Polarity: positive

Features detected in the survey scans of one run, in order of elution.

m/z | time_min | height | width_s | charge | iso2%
685.191 | 17.44 | 2.7e1 | 3 | - | -
686.198 | 17.44 | 2.3e1 | 4 | - | -
634.869 | 17.44 | 2.1e1 | 3 | - | -
528.549 | 17.44 | 1.9e1 | 8 | - | -
304.299 | 17.44 | 1.2e1 | 5 | - | -
690.678 | 17.45 | 5.9e1 | 5 | - | -
579.565 | 17.45 | 4.5e1 | 5 | - | -
603.560 | 17.45 | 4.4e1 | 13 | - | -
689.665 | 17.45 | 3.2e1 | 5 | - | -
492.449 | 17.45 | 2.1e1 | 4 | - | -
505.448 | 17.45 | 1.6e1 | 6 | - | -
562.523 | 17.45 | 5.3e1 | 6 | - | -
563.524 | 17.45 | 4.7e1 | 9 | - | -
551.532 | 17.45 | 4.3e1 | 20 | - | -
572.510 | 17.45 | 3.5e1 | 7 | - | -
575.528 | 17.45 | 3.3e1 | 3 | - | -
591.555 | 17.46 | 5.8e1 | 10 | - | -
623.626 | 17.46 | 5.3e1 | 10 | - | -
581.583 | 17.46 | 4.6e1 | 16 | - | -
716.702 | 17.46 | 4.2e1 | 6 | - | -
549.508 | 17.46 | 3.1e1 | 4 | - | -
508.478 | 17.46 | 2.9e1 | 4 | - | -
718.706 | 17.47 | 4.4e1 | 15 | - | -
630.484 | 17.47 | 3.8e1 | 5 | - | -
673.636 | 17.47 | 3.0e1 | 4 | - | -
701.659 | 17.47 | 2.9e1 | 4 | - | -
523.497 | 17.47 | 2.5e1 | 5 | - | -
1040.487 | 17.47 | 2.3e1 | 5 | - | -
186.147 | 17.47 | 1.8e1 | 13 | - | -
1023.662 | 17.48 | 4.9e1 | 4 | - | -
583.587 | 17.48 | 3.7e1 | 6 | - | -
714.686 | 17.48 | 3.2e1 | 6 | - | -
745.415 | 17.49 | 5.5e1 | 4 | - | -
816.540 | 17.49 | 5.0e1 | 4 | - | -
802.792 | 17.49 | 4.7e1 | 5 | - | -
1642.012 | 17.50 | 5.1e1 | 3 | - | -
818.561 | 17.50 | 3.5e1 | 3 | - | -
529.394 | 17.50 | 3.2e1 | 5 | - | -
706.387 | 17.50 | 3.0e1 | 3 | - | -
509.488 | 17.50 | 1.8e1 | 10 | - | -
934.503 | 17.50 | 4.1e1 | 6 | - | -
595.468 | 17.50 | 3.4e1 | 5 | - | -
728.687 | 17.50 | 3.1e1 | 3 | - | -
1069.457 | 17.50 | 3.0e1 | 5 | - | -
611.634 | 17.50 | 3.0e1 | 11 | - | -
575.533 | 17.50 | 2.7e1 | 5 | - | -
965.433 | 17.50 | 2.5e1 | 4 | - | -
560.509 | 17.51 | 3.9e1 | 8 | - | -
663.661 | 17.51 | 3.8e1 | 10 | - | -
570.590 | 17.51 | 3.8e1 | 9 | - | -
546.497 | 17.51 | 3.6e1 | 5 | - | -
1003.483 | 17.51 | 2.6e1 | 4 | - | -
709.653 | 17.52 | 3.1e1 | 6 | - | -
585.489 | 17.52 | 2.5e1 | 5 | - | -
605.575 | 17.53 | 5.9e1 | 28 | - | -
647.626 | 17.53 | 5.4e1 | 6 | - | -
595.590 | 17.53 | 5.3e1 | 5 | - | -
591.561 | 17.53 | 4.9e1 | 6 | - | -
534.505 | 17.53 | 4.4e1 | 8 | - | -
684.621 | 17.53 | 4.3e1 | 5 | - | -
700.671 | 17.53 | 3.7e1 | 4 | - | -
569.591 | 17.53 | 3.1e1 | 6 | - | -
215.122 | 17.53 | 2.6e1 | 3 | - | -
588.538 | 17.54 | 5.7e1 | 5 | - | -
567.565 | 17.54 | 5.3e1 | 22 | - | -
526.531 | 17.54 | 5.1e1 | 10 | - | -
633.605 | 17.54 | 4.9e1 | 10 | - | -
962.580 | 17.54 | 4.8e1 | 6 | - | -
534.500 | 17.54 | 4.4e1 | 10 | - | -
589.549 | 17.54 | 3.6e1 | 4 | - | -
683.625 | 17.54 | 3.3e1 | 4 | - | -
496.481 | 17.54 | 2.6e1 | 12 | - | -
593.573 | 17.55 | 5.5e1 | 10 | - | -
658.617 | 17.55 | 5.5e1 | 15 | 1 | -
524.517 | 17.55 | 5.3e1 | 14 | - | -
574.528 | 17.55 | 4.6e1 | 4 | - | -
651.665 | 17.55 | 4.3e1 | 10 | - | -
553.550 | 17.55 | 4.2e1 | 6 | - | -
691.678 | 17.55 | 3.2e1 | 9 | - | -
587.525 | 17.55 | 3.1e1 | 9 | - | -
500.524 | 17.55 | 1.5e1 | 4 | - | -
688.659 | 17.56 | 5.7e1 | 8 | - | -
540.548 | 17.56 | 5.5e1 | 11 | - | -
579.561 | 17.56 | 5.2e1 | 7 | - | -
661.636 | 17.56 | 4.3e1 | 15 | - | -
338.340 | 17.56 | 3.8e1 | 5 | - | -
625.538 | 17.56 | 3.3e1 | 7 | - | -
519.462 | 17.56 | 2.4e1 | 7 | - | -
522.500 | 17.56 | 5.3e1 | 23 | - | -
686.648 | 17.56 | 5.1e1 | 7 | - | -
684.637 | 17.56 | 4.9e1 | 8 | - | -
720.705 | 17.56 | 4.8e1 | 10 | - | -
524.509 | 17.56 | 4.5e1 | 3 | - | -
670.626 | 17.56 | 4.5e1 | 8 | - | -
853.446 | 17.56 | 3.1e1 | 5 | - | -
102.089 | 17.56 | 2.9e1 | 8 | - | -
533.472 | 17.56 | 2.8e1 | 6 | - | -
112.088 | 17.56 | 2.4e1 | 7 | - | -
673.871 | 17.56 | 1.4e1 | 2 | - | -
635.624 | 17.57 | 5.5e1 | 16 | - | -
